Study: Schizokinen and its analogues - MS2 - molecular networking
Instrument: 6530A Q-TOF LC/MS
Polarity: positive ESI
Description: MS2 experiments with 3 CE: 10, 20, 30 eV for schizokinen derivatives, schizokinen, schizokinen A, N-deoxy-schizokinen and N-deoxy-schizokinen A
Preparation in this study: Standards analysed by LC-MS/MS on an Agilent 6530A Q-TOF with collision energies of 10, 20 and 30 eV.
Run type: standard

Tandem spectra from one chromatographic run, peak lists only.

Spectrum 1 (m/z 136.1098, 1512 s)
peaks = {136.1110: 999, 136.0604: 206}

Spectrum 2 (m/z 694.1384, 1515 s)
peaks = {506.0505: 999, 694.1375: 998, 600.1040: 759, 244.9430: 392, 293.0094: 251, 351.0317: 213, 409.0572: 188, 408.0345: 42}

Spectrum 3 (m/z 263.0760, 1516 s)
peaks = {143.0311: 999, 57.0318: 934, 222.2713: 127}

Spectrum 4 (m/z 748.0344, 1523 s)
peaks = {748.0303: 999, 693.9841: 967, 68.9943: 416, 192.9550: 325, 675.9882: 313, 541.9443: 242, 297.9585: 192, 164.9518: 159, 400.0060: 139, 449.9558: 126, 307.9156: 66, 347.9960: 61, 482.5674: 35, 520.1080: 33}

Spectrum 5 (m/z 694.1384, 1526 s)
peaks = {600.0936: 999, 694.1401: 339, 214.0438: 296, 506.0404: 269, 414.0138: 168, 601.0906: 153, 412.0021: 117, 188.9307: 45, 262.2827: 40, 330.0104: 33}

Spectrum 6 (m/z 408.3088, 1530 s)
peaks = {81.0162: 999, 95.0326: 834, 108.0386: 548, 250.1718: 433, 362.2910: 428, 195.1242: 385, 89.0543: 298, 123.0686: 48}

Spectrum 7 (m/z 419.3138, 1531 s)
peaks = {149.0220: 999, 71.0860: 769, 85.1021: 305, 57.0703: 109}

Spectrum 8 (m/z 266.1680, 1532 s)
peaks = {57.0304: 999, 193.9758: 493, 72.8530: 49}

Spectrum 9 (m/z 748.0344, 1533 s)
peaks = {693.9807: 999, 716.4473: 289, 225.9389: 233, 452.9301: 226, 675.9963: 226, 655.9682: 141, 730.3936: 123, 541.9432: 103, 335.9498: 95, 242.0188: 53, 654.6965: 50, 246.9104: 42, 359.9423: 38, 651.4088: 32, 701.5123: 27}

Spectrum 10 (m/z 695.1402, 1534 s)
peaks = {507.0533: 999, 601.0934: 321, 600.1187: 231, 506.0464: 93, 386.3662: 38}

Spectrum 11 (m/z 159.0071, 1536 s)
peaks = {64.9754: 999}

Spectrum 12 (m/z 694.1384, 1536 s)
peaks = {694.1329: 999, 600.0981: 853, 506.0504: 507, 123.0364: 199, 335.9856: 157, 233.0030: 97, 293.0131: 68}
